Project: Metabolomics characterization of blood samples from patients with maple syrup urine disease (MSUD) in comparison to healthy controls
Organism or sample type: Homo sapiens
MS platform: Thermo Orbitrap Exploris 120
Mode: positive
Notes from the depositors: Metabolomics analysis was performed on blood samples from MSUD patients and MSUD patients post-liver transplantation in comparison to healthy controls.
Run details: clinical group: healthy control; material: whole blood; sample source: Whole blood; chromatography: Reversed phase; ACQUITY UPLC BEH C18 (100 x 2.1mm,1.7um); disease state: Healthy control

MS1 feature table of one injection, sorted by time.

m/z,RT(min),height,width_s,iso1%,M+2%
358.2530,0.65,7.5e5,6,-,-
276.0829,0.65,3.2e5,3,-,-
723.1641,0.65,2.0e5,2,-,-
292.1033,0.65,1.8e5,4,-,-
91.0574,0.65,1.5e5,3,-,-
308.0645,0.65,5.7e5,3,14,-
277.0684,0.65,5.5e5,4,-,-
131.0816,0.65,4.9e5,4,-,-
457.1687,0.65,4.6e5,4,29,-
334.1611,0.65,1.5e5,6,-,-
189.0870,0.66,1.1e6,7,-,-
198.0873,0.66,3.8e5,3,-,-
173.0921,0.66,2.4e5,4,-,-
141.0660,0.66,2.3e5,4,-,-
85.0649,0.66,1.7e5,5,-,-
152.0473,0.66,1.5e5,2,-,-
189.1233,0.66,1.9e5,4,-,-
110.0602,0.66,1.8e5,2,-,-
257.2475,0.66,1.7e5,20,-,-
353.0357,0.66,9.5e4,8,-,-
160.0606,0.66,1.5e6,2,-,-
229.0879,0.66,1.3e6,3,20,-
223.0636,0.66,9.6e5,20,-,-
263.1239,0.66,3.3e5,5,-,-
194.0481,0.66,1.8e5,4,-,-
292.1150,0.66,1.5e5,4,-,-
293.0538,0.66,1.3e5,6,-,-
320.1818,0.66,1.2e5,5,-,-
276.5846,0.66,1.2e5,2,-,-
195.0876,0.66,1.1e5,32,-,-
344.0659,0.67,1.1e6,3,11,-
112.0507,0.67,5.6e5,3,-,-
177.0506,0.67,3.2e5,3,-,-
217.1296,0.67,2.9e5,3,-,-
245.0828,0.67,1.7e5,4,-,-
316.0775,0.67,1.4e5,11,-,-
234.1336,0.67,1.4e5,5,-,-
292.0585,0.67,1.1e5,4,-,-
765.2103,0.67,1.1e5,3,-,-
720.1278,0.67,9.6e5,4,-,-
74.0964,0.67,8.9e5,7,-,-
201.0159,0.67,4.0e5,4,-,-
362.0765,0.67,3.4e5,3,-,-
317.0840,0.67,2.7e5,12,-,-
742.1101,0.67,1.3e5,5,-,-
300.1186,0.67,1.1e5,3,-,-
341.0034,0.68,4.2e5,17,-,-
185.6300,0.68,1.9e5,2,-,-
264.0566,0.68,1.4e5,4,-,-
409.5646,0.68,1.2e5,3,-,-
246.0907,0.68,1.5e6,8,-,-
237.0634,0.68,2.2e5,3,-,-
103.0392,0.68,2.2e5,9,-,-
131.1180,0.68,1.6e5,4,-,-
97.1013,0.68,1.0e5,4,-,-
206.1023,0.69,7.0e5,3,13,-
450.0187,0.69,4.8e5,5,13,-
249.1445,0.69,3.1e5,3,-,-
379.5406,0.69,2.4e5,5,-,-
721.1313,0.69,2.3e5,4,31,-
297.0827,0.69,2.0e5,11,-,-
293.1261,0.69,1.7e5,4,-,-
315.0919,0.69,1.5e5,9,-,-
287.0872,0.69,1.4e5,5,-,-
322.9928,0.69,6.5e5,16,-,-
293.1210,0.69,2.9e5,2,-,-
465.9926,0.69,2.7e5,5,-,-
246.1082,0.69,2.6e5,4,-,-
855.0667,0.69,2.4e5,2,-,-
187.1441,0.69,1.9e5,4,-,-
225.0605,0.69,1.2e5,14,-,-
251.5061,0.69,1.2e5,6,-,-
132.0655,0.70,1.8e5,1,-,-
526.9539,0.70,3.3e5,9,-,-
69.0698,0.70,1.7e5,13,-,-
237.0853,0.70,1.7e5,2,-,-
255.2317,0.70,1.5e5,18,-,-
157.0107,0.70,1.5e5,4,-,-
91.0574,0.70,1.4e5,3,-,-
293.0683,0.70,1.4e5,3,-,-
449.2939,0.70,1.1e5,5,-,-
577.9669,0.71,2.5e5,3,-,-
773.0389,0.71,2.0e5,4,39,-
582.0610,0.71,1.5e5,4,-,-
263.0139,0.71,1.2e5,3,-,-
320.1091,0.71,1.2e5,4,-,-
598.0354,0.71,1.1e5,3,-,-
278.1173,0.71,2.5e5,3,-,-
128.0707,0.71,2.4e5,6,-,-
852.1701,0.71,1.4e5,3,-,-
176.1030,0.71,1.2e5,3,-,-
160.0604,0.71,1.1e6,8,-,-
185.6300,0.71,3.1e5,2,14,-
293.1210,0.71,2.8e5,1,-,-
549.9720,0.71,2.1e5,2,-,-
262.1031,0.71,1.3e5,3,-,-
167.0554,0.71,9.9e4,19,-,-
561.0829,0.72,7.7e5,4,29,-
216.1230,0.72,7.6e5,3,11,-
351.1509,0.72,2.0e5,8,-,-
174.0760,0.72,1.1e5,4,-,-
445.5617,0.72,1.0e5,3,-,-
74.0964,0.72,1.0e6,6,4,-
148.0427,0.72,4.9e5,3,-,-
448.2905,0.72,3.9e5,6,-,-
223.6341,0.72,3.6e5,2,23,-
184.9855,0.72,3.4e5,7,-,-
88.0758,0.72,1.3e5,13,-,-
159.1128,0.72,1.1e5,14,-,-
123.0554,0.73,4.0e5,14,-,-
200.1281,0.73,4.0e5,3,-,-
606.0847,0.73,2.1e5,4,-,-
242.1135,0.73,1.7e5,5,-,-
293.1444,0.73,1.1e5,3,-,-
182.9618,0.73,9.6e4,12,-,-
101.0963,0.73,5.6e5,23,6,-
376.1172,0.73,2.8e5,3,-,-
367.9914,0.73,2.5e5,14,-,-
141.9586,0.73,2.3e5,5,-,-
73.0648,0.73,1.6e5,12,-,-
132.0656,0.73,1.6e5,4,-,-
119.0857,0.74,5.8e5,15,-,-
148.0605,0.74,2.2e5,4,-,-
91.0573,0.74,1.6e5,1,-,-
187.1077,0.74,1.6e5,4,-,-
282.2789,0.74,1.4e5,14,-,-
293.1325,0.74,1.1e5,5,-,-
259.0925,0.74,4.2e5,2,13,-
335.0638,0.74,3.3e5,3,-,-
185.6300,0.74,2.6e5,2,-,-
203.1026,0.74,2.2e5,6,-,-
684.2559,0.74,1.2e5,4,-,-
667.2298,0.74,1.2e5,3,-,-
148.9758,0.75,2.5e5,11,-,-
210.0708,0.75,1.2e5,2,-,-
297.1080,0.75,1.1e5,2,-,-
180.0880,0.75,3.6e5,2,-,-
102.9705,0.75,3.1e5,6,-,-
143.0815,0.75,2.5e5,2,-,-
466.1352,0.75,1.9e5,3,-,-
105.0035,0.75,1.8e5,11,-,-
229.1183,0.75,9.2e5,2,10,-
84.9598,0.75,3.4e5,8,-,-
308.0526,0.75,2.4e5,2,-,-
432.0569,0.75,1.9e5,3,-,-
434.1230,0.75,1.0e5,3,-,-
476.3219,0.75,9.7e4,7,-,-
245.1132,0.76,5.2e5,2,13,-
185.9986,0.76,2.7e5,3,-,-
91.0575,0.76,1.3e5,6,-,-
482.8111,0.76,1.1e5,4,-,-
174.0873,0.76,1.1e5,3,-,-
192.0325,0.76,9.2e5,4,-,-
248.1129,0.76,3.4e5,3,-,-
130.9653,0.76,1.6e5,7,-,-
166.0260,0.76,1.1e5,6,-,-
238.6087,0.76,9.6e4,2,-,-
119.0897,0.77,3.4e5,1,-,-
362.9853,0.77,1.2e5,11,-,-
266.9666,0.77,1.4e6,11,-,-
224.0682,0.77,2.6e5,2,-,-
146.0271,0.77,1.3e5,4,-,-
277.1031,0.78,7.3e5,2,11,-
101.0599,0.78,4.2e5,2,-,-
143.9590,0.78,2.3e5,8,-,-
79.0212,0.78,1.7e5,2,-,-
177.9563,0.78,1.5e5,6,-,-
119.0857,0.78,4.8e5,16,-,-
200.9724,0.78,4.8e5,11,-,-
474.1040,0.78,4.0e5,2,18,-
293.0835,0.78,3.9e5,2,-,-
161.1305,0.78,2.9e5,2,-,-
95.0163,0.78,2.0e5,3,-,-
88.0839,0.78,1.2e5,5,-,-
144.0656,0.78,1.1e5,5,-,-
175.0313,0.79,3.3e5,12,-,-
120.9810,0.79,1.2e5,8,-,-
163.9402,0.79,1.1e5,3,-,-
206.6529,0.79,2.0e5,2,-,-
291.0970,0.79,1.7e5,2,-,-
118.9427,0.79,1.5e5,7,-,-
135.9454,0.79,1.3e5,4,-,-
202.0387,0.79,1.1e5,2,-,-
285.2792,0.79,1.0e5,13,-,-
318.1295,0.80,5.1e5,2,-,-
384.0455,0.80,4.3e5,2,-,-
173.0669,0.80,3.4e5,2,-,-
458.0825,0.80,3.4e5,2,-,-
140.0683,0.80,2.9e5,2,-,-
276.1190,0.80,1.8e5,2,-,-
580.1674,0.80,1.8e5,2,-,-
288.9489,0.80,1.7e5,7,-,-
463.0885,0.80,9.1e5,2,24,-
499.0651,0.80,2.2e5,2,-,-
173.0556,0.80,1.8e5,2,-,-
365.8835,0.80,1.5e5,6,-,-
409.1817,0.80,1.4e5,2,-,-
76.0393,0.80,1.3e5,2,-,-
191.0485,0.80,1.4e6,2,7,-
274.1033,0.80,7.8e5,2,-,-
162.0761,0.80,7.6e5,2,-,-
290.1348,0.80,6.8e5,2,13,-
298.1317,0.80,5.9e5,1,-,-
520.3118,0.80,5.4e5,3,25,-
216.1230,0.80,4.7e5,2,-,-
119.0835,0.80,4.6e5,3,-,-
146.1176,0.80,4.4e5,2,-,-
260.1493,0.80,2.3e5,2,-,-
207.0434,0.80,1.6e5,1,-,-
606.9202,0.80,1.4e5,6,-,-
460.2906,0.80,1.2e5,1,-,-
273.6534,0.80,9.7e4,1,-,-
370.0522,0.81,4.7e5,2,-,-
200.1281,0.81,3.4e5,2,-,-
293.0837,0.81,3.3e5,3,-,-
640.1616,0.81,2.6e5,1,-,-
276.1014,0.81,2.2e5,2,-,-
693.0726,0.81,2.0e5,3,-,-
156.1020,0.81,1.8e5,1,-,-
542.0688,0.81,1.7e5,2,-,-
208.0638,0.81,1.6e5,2,-,-
293.1336,0.81,1.5e5,3,-,-
284.1700,0.81,1.3e5,2,-,-
274.1219,0.81,1.3e5,2,-,-
163.0423,0.81,9.9e4,1,-,-
260.1241,0.81,6.7e5,2,-,-
695.1337,0.81,5.7e5,1,-,-
267.0776,0.81,5.7e5,2,20,-
178.0862,0.81,5.7e5,2,-,-
190.1074,0.81,4.0e5,2,-,-
209.0557,0.81,3.4e5,2,-,-
452.1334,0.81,3.3e5,2,25,-
231.0975,0.81,2.6e5,2,-,-
308.0527,0.81,1.9e5,2,-,-
136.0603,0.81,1.8e5,2,-,-
487.1496,0.81,1.8e5,2,-,-
243.5599,0.81,1.7e5,1,-,-
97.0290,0.81,1.4e5,2,-,-
392.1301,0.81,1.4e5,2,-,-
267.0588,0.81,1.3e5,2,-,-
146.0924,0.81,9.9e4,1,-,-
641.1451,0.82,1.2e6,4,21,-
245.0768,0.82,1.2e6,2,14,-
484.2767,0.82,9.9e5,2,25,-
484.1167,0.82,7.7e5,2,19,-
189.0870,0.82,7.0e5,2,-,-
355.1134,0.82,5.5e5,1,-,-
288.1555,0.82,4.2e5,2,-,-
615.0134,0.82,4.0e5,4,-,-
217.1295,0.82,3.5e5,1,-,-
160.0427,0.82,3.5e5,1,-,-
97.0277,0.82,3.4e5,3,-,-
776.0840,0.82,3.3e5,2,-,-
405.0115,0.82,3.0e5,5,-,-
136.0623,0.82,2.6e5,2,-,-
139.0502,0.82,2.1e5,2,-,-
433.0067,0.82,2.1e5,5,-,-
269.1610,0.82,1.9e5,1,-,-
135.0842,0.82,1.9e5,2,-,-
77.3469,0.82,1.9e5,1,-,-
292.1507,0.82,1.9e5,2,-,-
260.1064,0.82,1.9e5,2,-,-
156.0767,0.82,1.8e5,1,-,-
87.0180,0.82,1.8e5,1,-,-
188.1029,0.82,1.7e5,1,-,-
223.0308,0.82,1.4e5,1,-,-
269.1245,0.82,1.3e5,1,-,-
124.0394,0.82,1.3e5,4,-,-
252.0994,0.82,1.2e5,2,-,-
172.0604,0.82,1.1e5,2,-,-
162.1124,0.82,1.0e5,1,-,-
375.0179,0.82,9.5e4,1,-,-
350.0514,0.82,1.2e6,4,-,-
158.1175,0.82,1.0e6,2,11,-
364.0652,0.82,9.1e5,2,-,-
202.1437,0.82,8.8e5,2,13,-
233.1132,0.82,7.4e5,2,-,-
276.0830,0.82,5.5e5,2,19,-
172.1331,0.82,4.5e5,2,-,-
268.0856,0.82,4.4e5,2,-,-
217.1547,0.82,3.5e5,2,-,-
193.0019,0.82,3.3e5,3,-,-
115.0504,0.82,2.5e5,1,-,-
712.1126,0.82,2.2e5,1,-,-
86.0965,0.82,2.1e5,2,-,-
478.1335,0.82,2.0e5,1,-,-
496.1441,0.82,1.9e5,1,-,-
173.0921,0.82,1.9e5,2,-,-
409.1542,0.82,1.6e5,2,-,-
377.0144,0.82,1.6e5,2,-,-
230.1136,0.82,1.5e5,2,-,-
231.1341,0.82,1.3e5,1,-,-
362.1559,0.82,1.2e5,1,-,-
551.1596,0.82,9.5e4,2,-,-
192.1593,0.83,1.2e6,1,12,-
233.0668,0.83,9.7e5,4,-,-
77.4562,0.83,9.2e5,2,-,-
185.0304,0.83,7.7e5,4,-,-
223.6340,0.83,6.6e5,2,19,-
175.1077,0.83,6.4e5,2,-,-
239.0200,0.83,4.1e5,2,-,-
719.0846,0.83,3.8e5,4,28,-
260.0970,0.83,3.3e5,2,32,-
170.0326,0.83,3.3e5,3,-,-
87.2640,0.83,2.8e5,4,-,-
219.1339,0.83,2.7e5,2,-,-
555.0295,0.83,2.2e5,4,-,-
159.0138,0.83,1.6e5,3,-,-
77.5676,0.83,1.6e5,2,-,-
360.0390,0.83,1.5e5,2,-,-
571.0016,0.83,1.5e5,2,-,-
178.0532,0.83,1.4e5,2,-,-
282.0918,0.83,1.4e5,2,-,-
448.9790,0.83,1.4e5,4,-,-
182.0778,0.83,1.3e5,1,-,-
248.0252,0.83,1.3e5,2,-,-
363.5394,0.83,1.3e5,3,-,-
495.0059,0.83,1.1e5,2,-,-
133.0496,0.83,1.1e5,2,-,-
230.1387,0.83,1.0e5,2,-,-
412.0413,0.83,1.0e5,4,-,-
694.0566,0.83,7.3e5,4,25,-
368.0274,0.83,4.5e5,4,30,-
174.9913,0.83,3.5e5,3,-,-
350.1014,0.83,2.8e5,6,-,-
735.0479,0.83,2.7e5,4,-,-
103.5206,0.83,2.6e5,3,-,-
375.5096,0.83,2.4e5,3,59,-
337.0637,0.83,2.1e5,2,-,-
248.0063,0.83,1.8e5,3,-,-
519.0524,0.83,1.7e5,2,-,-
207.9662,0.83,1.7e5,5,-,-
142.0247,0.83,1.5e5,3,-,-
128.0230,0.83,1.2e5,3,-,-
74.0964,0.84,6.5e5,4,-,-
166.0862,0.84,3.3e5,4,-,-
177.0243,0.84,2.3e5,3,-,-
689.0506,0.84,2.2e5,4,-,-
491.9971,0.84,1.9e5,3,-,-
119.0178,0.84,1.9e5,2,-,-
751.0206,0.84,1.3e5,2,-,-
247.0061,0.84,1.3e5,3,-,-
686.1487,0.84,4.0e5,3,-,-
214.5175,0.84,2.1e5,4,-,-
233.9819,0.84,1.9e5,3,-,-
248.6292,0.84,1.3e5,2,-,-
84.0809,0.84,1.0e6,16,-,-
387.0101,0.84,5.2e5,4,-,-
140.9871,0.84,9.5e4,5,-,-
221.0588,0.85,1.2e6,3,21,-
205.1200,0.85,6.5e5,4,-,-
650.9461,0.85,1.2e5,4,-,-
114.0735,0.85,2.7e5,11,-,-
115.0285,0.85,2.1e5,4,-,-
212.0147,0.85,1.3e5,4,-,-
514.0375,0.85,1.2e5,2,-,-
454.9840,0.85,1.1e5,3,-,-
285.9931,0.85,1.1e5,2,-,-
441.1106,0.86,4.5e5,3,24,13
85.0286,0.86,2.0e5,4,-,-
409.9096,0.86,1.9e5,2,-,-
287.0233,0.86,1.0e5,3,-,-
392.9845,0.86,1.0e5,2,-,-
169.0606,0.86,1.8e5,2,-,-
270.9984,0.86,1.7e5,3,-,-
223.5227,0.87,9.2e5,4,-,-
461.9874,0.87,1.9e5,4,-,-
444.0315,0.87,1.6e5,8,-,-
272.9694,0.87,1.4e5,4,-,-
417.0290,0.87,1.2e5,3,-,-
234.0701,0.87,1.0e5,1,-,-
222.5036,0.87,9.8e4,2,-,-
498.1052,0.87,1.2e6,2,15,-
77.0226,0.87,3.5e5,2,-,-
181.0718,0.87,2.6e5,4,-,-
199.0825,0.87,2.4e5,5,-,-
302.1165,0.87,2.1e5,5,-,-
232.5090,0.87,1.6e5,2,-,-
590.0896,0.87,1.2e5,3,-,-
256.2634,0.87,1.1e5,6,-,-
204.1174,0.88,1.1e6,2,-,-
485.0930,0.88,5.4e5,1,-,-
306.0933,0.88,5.4e5,2,-,-
146.0270,0.88,5.3e5,3,-,-
963.2215,0.88,1.8e5,2,-,-
199.6417,0.88,1.4e5,2,-,-
131.9037,0.88,1.3e5,4,-,-
222.0567,0.88,1.3e5,4,-,-
249.6554,0.88,1.2e5,1,-,-
180.6156,0.88,1.1e5,2,-,-
163.9402,0.88,1.0e5,3,-,-
179.0484,0.88,1.5e6,2,6,-
90.5259,0.88,8.2e5,3,-,-
259.0937,0.88,5.3e5,2,-,-
307.0836,0.88,4.5e5,2,-,-
124.0524,0.88,3.9e5,2,-,-
201.0869,0.88,3.5e5,2,-,-
142.0862,0.88,3.4e5,3,-,-
72.9046,0.88,3.4e5,1,-,-
182.5279,0.88,3.4e5,2,-,-
